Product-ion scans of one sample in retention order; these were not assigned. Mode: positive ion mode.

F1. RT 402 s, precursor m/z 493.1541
• 177.0543 | 100
• 178.0592 | 13
• 339.1075 | 22
• 340.1062 | 6

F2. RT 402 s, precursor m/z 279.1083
• 93.0690 | 25
• 97.0282 | 100
• 105.0694 | 35
• 117.0696 | 24
• 119.0841 | 46
• 121.0664 | 28
• 133.0642 | 24
• 135.0774 | 19
• 145.0661 | 30
• 146.0717 | 48
• 147.0792 | 44
• 169.0986 | 68
• 187.1103 | 21
• 197.0943 | 45

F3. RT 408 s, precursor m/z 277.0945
• 91.0532 | 42
• 93.0690 | 29
• 97.0282 | 100
• 105.0698 | 40
• 119.0853 | 40
• 121.0649 | 26
• 133.0622 | 25
• 143.0852 | 25
• 145.0641 | 34
• 146.0715 | 34
• 147.0813 | 29
• 169.1002 | 49
• 197.0954 | 54
• 215.1061 | 35

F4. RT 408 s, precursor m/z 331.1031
• 69.0362 | 5
• 79.0522 | 11
• 81.0689 | 9
• 91.0525 | 11
• 97.0274 | 5
• 103.0542 | 14
• 109.0262 | 4
• 109.0646 | 11
• 119.0493 | 9
• 131.0490 | 100
• 132.0553 | 7
• 137.0594 | 9
• 165.0540 | 12

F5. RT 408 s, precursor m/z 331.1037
• 69.0342 | 4
• 79.0557 | 3
• 81.0674 | 16
• 91.0531 | 6
• 95.0724 | 4
• 103.0559 | 7
• 109.0644 | 3
• 119.0462 | 9
• 131.0484 | 100
• 132.0529 | 7
• 137.0619 | 8
• 147.0437 | 4
• 149.0607 | 5
• 165.0507 | 8

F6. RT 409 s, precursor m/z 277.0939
• 91.0541 | 40
• 97.0282 | 100
• 105.0678 | 20
• 117.0696 | 20
• 119.0833 | 25
• 131.0834 | 21
• 133.0671 | 22
• 145.0638 | 29
• 146.0712 | 20
• 147.0826 | 35
• 157.0969 | 21
• 169.1008 | 25
• 187.1067 | 29
• 197.0984 | 42

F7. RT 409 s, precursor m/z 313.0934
• 81.0686 | 5
• 91.0554 | 4
• 95.0488 | 4
• 103.0548 | 22
• 107.0431 | 4
• 109.0661 | 4
• 119.0541 | 8
• 119.0858 | 3
• 131.0494 | 100
• 132.0484 | 13

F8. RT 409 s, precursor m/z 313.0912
• 81.0677 | 4
• 91.0562 | 4
• 103.0535 | 14
• 104.0591 | 5
• 109.0642 | 3
• 131.0473 | 100
• 132.0479 | 12
• 149.0631 | 3
• 165.0533 | 4
• 191.1067 | 3

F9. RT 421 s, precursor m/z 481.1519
• 85.0273 | 11
• 97.0260 | 18
• 105.0334 | 100
• 106.0347 | 11
• 109.0265 | 8
• 123.0445 | 18
• 127.0367 | 20
• 145.0503 | 10
• 177.0534 | 9
• 179.0744 | 26
• 197.0880 | 13
• 249.0727 | 65
• 250.0838 | 20
• 267.0875 | 45

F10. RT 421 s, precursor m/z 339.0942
• 69.0308 | 7
• 81.0355 | 4
• 97.0285 | 11
• 109.0253 | 5
• 145.0273 | 31
• 145.0803 | 4
• 146.0309 | 4
• 149.0589 | 6
• 167.1044 | 4
• 177.0543 | 100
• 178.0591 | 13

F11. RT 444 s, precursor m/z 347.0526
• 103.0537 | 11
• 131.0485 | 100
• 132.0515 | 11
• 163.0373 | 25
• 181.0035 | 11

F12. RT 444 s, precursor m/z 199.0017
• 77.0376 | 100
• 79.0529 | 89
• 89.0396 | 34
• 95.0477 | 13
• 98.9963 | 11
• 107.0486 | 53
• 118.0412 | 76
• 119.0442 | 9
• 125.0150 | 82
• 126.0163 | 12
• 127.0135 | 10
• 135.0430 | 16
• 145.0252 | 15
• 152.0016 | 11

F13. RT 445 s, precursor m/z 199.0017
• 77.0392 | 85
• 79.0535 | 99
• 89.0380 | 51
• 90.0449 | 17
• 99.0010 | 22
• 105.0407 | 20
• 107.0481 | 80
• 117.0323 | 14
• 118.0414 | 100
• 125.0143 | 98
• 127.0105 | 29
• 135.0416 | 19
• 151.9982 | 13
• 153.0050 | 12

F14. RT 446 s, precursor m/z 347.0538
• 103.0531 | 13
• 131.0483 | 100
• 132.0539 | 7
• 163.0383 | 28
• 181.0065 | 10
• 183.0019 | 3

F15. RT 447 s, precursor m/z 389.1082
• 121.0634 | 7
• 137.0587 | 5
• 145.0297 | 12
• 146.0275 | 4
• 149.0624 | 12
• 159.0427 | 4
• 177.0532 | 100
• 178.0563 | 8
• 195.0592 | 12
• 196.0687 | 4
• 215.1384 | 4

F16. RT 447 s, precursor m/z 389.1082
• 121.0647 | 5
• 145.0287 | 8
• 149.0571 | 12
• 159.0492 | 4
• 175.0344 | 3
• 177.0537 | 100
• 178.0562 | 12
• 195.0652 | 13
• 196.0654 | 3
• 325.1032 | 4

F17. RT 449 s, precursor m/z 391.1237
• 93.0727 | 4
• 137.0624 | 6
• 145.0264 | 12
• 149.0603 | 14
• 151.0689 | 6
• 175.0370 | 6
• 177.0536 | 100
• 178.0592 | 15
• 179.0652 | 13
• 195.0674 | 12
• 233.1635 | 6
• 239.0998 | 5
• 248.0823 | 4
• 249.0729 | 4

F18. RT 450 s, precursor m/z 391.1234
• 107.0524 | 5
• 131.0512 | 5
• 145.0261 | 14
• 149.0594 | 10
• 153.0389 | 6
• 175.1223 | 6
• 177.0551 | 100
• 178.0559 | 16
• 179.0664 | 5
• 195.0656 | 16
• 197.1049 | 6
• 215.1453 | 8
• 251.1609 | 5
• 325.0912 | 5

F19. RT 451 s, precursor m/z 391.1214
• 133.0680 | 5
• 145.0285 | 6
• 149.0570 | 14
• 153.0476 | 5
• 161.0828 | 9
• 177.0536 | 100
• 178.0578 | 28
• 179.0698 | 7
• 195.0621 | 14
• 233.1526 | 5
• 241.0800 | 5
• 325.1039 | 6

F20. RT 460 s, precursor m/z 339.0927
• 93.0625 | 4
• 97.0234 | 9
• 117.0424 | 5
• 145.0272 | 43
• 146.0357 | 9
• 147.1246 | 5
• 177.0547 | 100
• 178.0523 | 11

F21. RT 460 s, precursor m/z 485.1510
• 71.0499 | 13
• 85.0289 | 33
• 86.0327 | 5
• 129.0527 | 14
• 147.0630 | 8
• 177.0537 | 100
• 178.0597 | 20
• 191.0661 | 6
• 195.0913 | 5
• 196.0706 | 7
• 205.0435 | 5
• 269.0861 | 6
• 339.1056 | 14

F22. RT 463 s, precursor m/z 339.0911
• 81.0340 | 5
• 85.0282 | 5
• 97.0284 | 9
• 109.0613 | 5
• 117.0300 | 6
• 117.0679 | 5
• 119.0851 | 5
• 123.1271 | 5
• 145.0278 | 41
• 146.0316 | 5
• 149.0553 | 7
• 149.0988 | 6
• 177.0540 | 100
• 178.0525 | 16

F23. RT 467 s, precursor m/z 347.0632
• 131.0443 | 21
• 131.1021 | 18
• 181.0237 | 18
• 221.1060 | 21
• 286.0513 | 48
• 287.0463 | 19
• 312.0568 | 16
• 314.0335 | 64
• 317.1067 | 24
• 332.0562 | 100
• 332.1408 | 17
• 333.0565 | 35
• 345.1588 | 16

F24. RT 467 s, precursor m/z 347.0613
• 131.0508 | 9
• 150.0283 | 10
• 245.1392 | 10
• 258.0472 | 13
• 286.0450 | 66
• 286.1052 | 13
• 287.0381 | 11
• 314.0440 | 62
• 314.1580 | 10
• 315.0464 | 26
• 332.0527 | 100
• 333.0473 | 24
• 333.0865 | 13

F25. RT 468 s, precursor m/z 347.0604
• 135.0411 | 6
• 227.0936 | 7
• 258.0536 | 15
• 286.0526 | 43
• 286.1370 | 6
• 287.0487 | 12
• 302.0411 | 8
• 314.0386 | 59
• 317.0642 | 7
• 318.0594 | 6
• 331.0396 | 6
• 331.1076 | 7
• 332.0535 | 100
• 333.0481 | 20

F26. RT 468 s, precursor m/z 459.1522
• 77.0398 | 4
• 79.0527 | 5
• 91.0536 | 4
• 93.0696 | 19
• 103.0536 | 60
• 104.0566 | 3
• 119.0525 | 4
• 121.0638 | 100
• 122.0689 | 6
• 131.0495 | 64
• 132.0520 | 9
• 149.0586 | 58
• 150.0625 | 5
• 297.1045 | 4

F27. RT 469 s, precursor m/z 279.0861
• 83.0491 | 13
• 85.0386 | 8
• 97.0277 | 8
• 131.0489 | 100
• 132.0528 | 18
• 159.0831 | 8
• 214.0823 | 5

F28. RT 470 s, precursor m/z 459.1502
• 77.0381 | 3
• 79.0550 | 7
• 91.0535 | 4
• 93.0688 | 24
• 94.0710 | 3
• 103.0535 | 56
• 104.0574 | 3
• 121.0643 | 100
• 122.0676 | 8
• 131.0495 | 61
• 132.0517 | 6
• 149.0587 | 69
• 150.0626 | 6

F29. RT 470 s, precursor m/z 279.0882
• 83.0497 | 12
• 103.0518 | 4
• 108.0871 | 4
• 131.0490 | 100
• 132.0529 | 10
• 159.0990 | 4

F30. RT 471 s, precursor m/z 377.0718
• 288.0676 | 23
• 316.0563 | 46
• 317.0569 | 23
• 344.0491 | 48
• 344.0886 | 46
• 345.0667 | 20
• 345.1147 | 20
• 362.0573 | 100
• 363.0725 | 33

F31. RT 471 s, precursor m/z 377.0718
• 147.0319 | 12
• 151.1729 | 12
• 184.0276 | 10
• 288.0634 | 12
• 313.0614 | 10
• 316.0589 | 61
• 317.0711 | 9
• 331.0638 | 12
• 344.0564 | 84
• 345.0542 | 15
• 348.0600 | 10
• 362.0648 | 100
• 363.0708 | 23
• 375.1061 | 12

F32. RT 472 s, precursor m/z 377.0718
• 81.0735 | 7
• 105.0717 | 7
• 156.0381 | 6
• 226.0887 | 6
• 288.0643 | 14
• 289.0586 | 7
• 316.0507 | 54
• 317.0487 | 11
• 344.0496 | 44
• 345.0535 | 14
• 347.0472 | 10
• 362.0647 | 100
• 363.0579 | 36
• 364.0655 | 14

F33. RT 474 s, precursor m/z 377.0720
• 177.0564 | 8
• 201.1028 | 6
• 233.9463 | 6
• 288.0677 | 21
• 296.0910 | 7
• 316.0612 | 25
• 317.0630 | 10
• 344.0528 | 40
• 345.2523 | 6
• 347.0364 | 12
• 362.0595 | 100
• 362.1985 | 7
• 363.0644 | 20
• 375.0635 | 7

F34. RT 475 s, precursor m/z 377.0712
• 240.0694 | 10
• 272.0922 | 15
• 288.0606 | 19
• 289.0699 | 14
• 316.0601 | 51
• 319.0573 | 9
• 327.0385 | 11
• 339.8889 | 10
• 344.0525 | 38
• 345.0456 | 12
• 347.0492 | 27
• 361.0824 | 10
• 362.0650 | 100
• 363.0750 | 27

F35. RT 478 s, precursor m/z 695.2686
• 97.0261 | 36
• 167.0346 | 68
• 168.0444 | 8
• 177.0543 | 44
• 178.0621 | 7
• 207.0651 | 6
• 207.1369 | 19
• 225.1693 | 7
• 245.0907 | 6
• 273.0692 | 8
• 291.0855 | 100
• 292.0898 | 17
• 309.0981 | 28
• 310.0953 | 10

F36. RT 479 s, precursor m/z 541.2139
• 121.0645 | 6
• 121.1024 | 21
• 149.0596 | 29
• 149.0975 | 19
• 150.0629 | 6
• 159.0423 | 7
• 167.0711 | 17
• 167.1025 | 32
• 177.0531 | 100
• 178.0566 | 13
• 195.0661 | 42
• 196.0694 | 6
• 325.1454 | 7
• 343.1535 | 22

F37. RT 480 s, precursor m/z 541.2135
• 121.0997 | 15
• 149.0592 | 18
• 149.0872 | 13
• 167.0728 | 6
• 167.1055 | 22
• 168.1084 | 6
• 177.0528 | 100
• 178.0598 | 11
• 195.0656 | 41
• 297.1429 | 5
• 307.1363 | 4
• 325.1472 | 6
• 343.1508 | 14
• 344.1531 | 4

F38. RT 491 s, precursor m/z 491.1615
• 81.0390 | 7
• 85.0328 | 6
• 93.0662 | 5
• 121.0649 | 11
• 127.0368 | 9
• 135.1038 | 5
• 145.0496 | 7
• 149.0601 | 100
• 150.0591 | 6
• 163.1364 | 5
• 167.0699 | 53
• 168.0684 | 8
• 169.0507 | 5
• 339.2271 | 5

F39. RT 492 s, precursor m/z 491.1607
• 81.0305 | 3
• 85.0280 | 9
• 93.0698 | 7
• 99.0606 | 3
• 109.0299 | 4
• 121.0642 | 16
• 122.0694 | 3
• 127.0446 | 6
• 145.0468 | 11
• 149.0597 | 100
• 150.0570 | 9
• 167.0701 | 57
• 168.0704 | 5

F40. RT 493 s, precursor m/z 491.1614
• 81.0365 | 3
• 85.0290 | 7
• 91.0531 | 4
• 93.0714 | 10
• 99.0390 | 4
• 109.0296 | 5
• 121.0634 | 23
• 127.0385 | 12
• 145.0511 | 8
• 149.0598 | 100
• 150.0610 | 11
• 167.0697 | 75
• 168.0703 | 9
• 311.1161 | 3

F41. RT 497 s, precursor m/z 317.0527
• 93.0680 | 43
• 95.0859 | 24
• 105.0710 | 19
• 107.0854 | 23
• 109.0993 | 20
• 119.0833 | 28
• 121.1040 | 20
• 133.1004 | 18
• 147.1203 | 31
• 173.1312 | 23
• 227.1465 | 21
• 274.0443 | 23
• 302.0469 | 100
• 303.0416 | 35

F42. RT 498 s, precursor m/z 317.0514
• 93.0694 | 20
• 95.0870 | 14
• 105.0716 | 16
• 107.0846 | 25
• 119.0836 | 23
• 121.0996 | 21
• 133.0969 | 15
• 147.1206 | 24
• 157.0973 | 20
• 159.1193 | 24
• 173.1375 | 16
• 274.0476 | 21
• 302.0414 | 100
• 303.0492 | 29

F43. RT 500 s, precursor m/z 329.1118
• 69.0352 | 12
• 73.0265 | 7
• 77.0364 | 5
• 78.0448 | 8
• 81.0309 | 10
• 85.0290 | 14
• 91.0527 | 12
• 93.0690 | 43
• 121.0646 | 72
• 149.0581 | 58
• 149.0939 | 17
• 150.0655 | 12
• 167.0695 | 100
• 168.0718 | 19

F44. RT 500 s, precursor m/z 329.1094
• 69.0330 | 15
• 77.0382 | 8
• 85.0272 | 16
• 91.0563 | 14
• 93.0699 | 67
• 95.0847 | 13
• 97.0254 | 6
• 97.0640 | 8
• 121.0644 | 85
• 122.0720 | 8
• 149.0611 | 86
• 150.0634 | 12
• 167.0704 | 100
• 168.0716 | 16

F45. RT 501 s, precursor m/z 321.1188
• 97.0286 | 100
• 105.0694 | 40
• 119.0842 | 26
• 145.0628 | 24
• 146.0742 | 77
• 149.0599 | 44
• 159.1170 | 27
• 163.0758 | 31
• 164.0814 | 78
• 169.1027 | 52
• 197.0955 | 60
• 215.1032 | 43
• 243.1055 | 41
• 261.1127 | 64

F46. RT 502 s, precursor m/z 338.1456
• 97.0290 | 33
• 105.0691 | 20
• 143.0856 | 18
• 146.0724 | 45
• 163.0734 | 42
• 164.0814 | 54
• 169.0995 | 25
• 197.0945 | 35
• 207.0641 | 19
• 215.1073 | 47
• 225.0918 | 32
• 243.1009 | 40
• 261.1125 | 100
• 262.1131 | 19

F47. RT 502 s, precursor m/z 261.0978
• 79.0551 | 12
• 91.0539 | 28
• 93.0697 | 15
• 97.0286 | 19
• 105.0682 | 30
• 117.0719 | 33
• 118.0775 | 20
• 119.0842 | 49
• 145.0636 | 27
• 146.0719 | 100
• 149.0560 | 12
• 156.0905 | 12
• 169.1008 | 18
• 197.0952 | 17

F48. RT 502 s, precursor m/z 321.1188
• 97.0281 | 48
• 105.0690 | 27
• 119.0849 | 41
• 121.0635 | 22
• 145.0635 | 25
• 146.0726 | 100
• 163.0748 | 46
• 164.0823 | 78
• 169.1009 | 46
• 197.0966 | 60
• 215.1065 | 46
• 225.0912 | 31
• 243.1012 | 44
• 261.1103 | 55

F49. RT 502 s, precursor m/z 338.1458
• 97.0285 | 30
• 146.0735 | 52
• 149.0577 | 21
• 163.0754 | 31
• 164.0840 | 68
• 169.1022 | 23
• 187.1105 | 23
• 197.0931 | 47
• 199.1129 | 19
• 215.1042 | 45
• 225.0923 | 33
• 243.1021 | 68
• 261.1111 | 100
• 262.1081 | 18

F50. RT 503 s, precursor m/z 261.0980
• 91.0541 | 21
• 97.0278 | 25
• 105.0698 | 34
• 117.0691 | 36
• 118.0766 | 41
• 119.0855 | 59
• 121.0639 | 18
• 145.0653 | 28
• 146.0721 | 100
• 147.0748 | 18
• 149.0604 | 22
• 154.0767 | 15
• 169.0995 | 37
• 197.0976 | 15

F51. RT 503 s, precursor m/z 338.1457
• 97.0283 | 30
• 105.0696 | 15
• 119.0845 | 15
• 146.0724 | 39
• 163.0753 | 26
• 164.0827 | 54
• 169.1014 | 24
• 171.1160 | 16
• 197.0961 | 40
• 215.1056 | 35
• 225.0921 | 18
• 243.1006 | 52
• 261.1119 | 100
• 262.1154 | 16

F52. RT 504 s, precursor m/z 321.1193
• 97.0286 | 48
• 105.0694 | 29
• 119.0855 | 35
• 145.0643 | 28
• 146.0721 | 100
• 163.0752 | 45
• 164.0824 | 75
• 169.1006 | 55
• 187.1106 | 26
• 197.0954 | 66
• 215.1069 | 51
• 225.0899 | 34
• 243.1005 | 45
• 261.1120 | 60

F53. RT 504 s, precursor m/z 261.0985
• 91.0545 | 23
• 97.0285 | 24
• 105.0697 | 29
• 117.0694 | 36
• 118.0771 | 41
• 119.0848 | 53
• 121.0649 | 13
• 145.0642 | 31
• 146.0719 | 100
• 149.0608 | 17
• 154.0777 | 14
• 164.0823 | 16
• 169.1009 | 30
• 197.0961 | 19

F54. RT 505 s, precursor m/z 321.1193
• 97.0283 | 51
• 105.0698 | 27
• 119.0845 | 39
• 145.0644 | 24
• 146.0723 | 100
• 163.0750 | 45
• 164.0826 | 72
• 169.1009 | 54
• 187.1116 | 23
• 197.0959 | 71
• 215.1059 | 52
• 225.0915 | 36
• 243.1011 | 50
• 261.1115 | 59

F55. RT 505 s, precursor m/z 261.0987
• 91.0542 | 21
• 97.0286 | 24
• 105.0703 | 32
• 117.0699 | 36
• 118.0771 | 41
• 119.0853 | 58
• 121.0649 | 14
• 145.0646 | 31
• 146.0727 | 100
• 149.0595 | 20
• 154.0783 | 14
• 164.0827 | 18
• 169.1007 | 31
• 197.0951 | 15

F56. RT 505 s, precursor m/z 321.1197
• 97.0283 | 55
• 105.0696 | 28
• 119.0854 | 39
• 145.0647 | 28
• 146.0723 | 100
• 163.0750 | 43
• 164.0824 | 80
• 169.1008 | 60
• 187.1112 | 25
• 197.0959 | 72
• 215.1062 | 57
• 225.0903 | 38
• 243.1015 | 51
• 261.1115 | 69

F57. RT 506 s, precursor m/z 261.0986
• 91.0538 | 20
• 97.0284 | 21
• 105.0701 | 29
• 117.0696 | 36
• 118.0774 | 40
• 119.0850 | 53
• 121.0651 | 14
• 145.0646 | 27
• 146.0721 | 100
• 149.0591 | 19
• 154.0778 | 14
• 164.0812 | 18
• 169.1003 | 29
• 197.0958 | 18

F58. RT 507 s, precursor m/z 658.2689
• 261.1117 | 100
• 262.1158 | 15
• 321.1329 | 76
• 322.1350 | 14
• 338.1569 | 13

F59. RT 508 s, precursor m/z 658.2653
• 261.1117 | 100
• 262.1148 | 15
• 321.1327 | 80
• 322.1367 | 16
• 338.1558 | 13

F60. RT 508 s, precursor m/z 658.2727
• 261.1121 | 100
• 262.1138 | 15
• 321.1330 | 79
• 322.1350 | 16
• 338.1602 | 12
• 339.1616 | 3

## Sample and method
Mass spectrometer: micrOTOF-Q II
Sample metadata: run type: pooled QC
Data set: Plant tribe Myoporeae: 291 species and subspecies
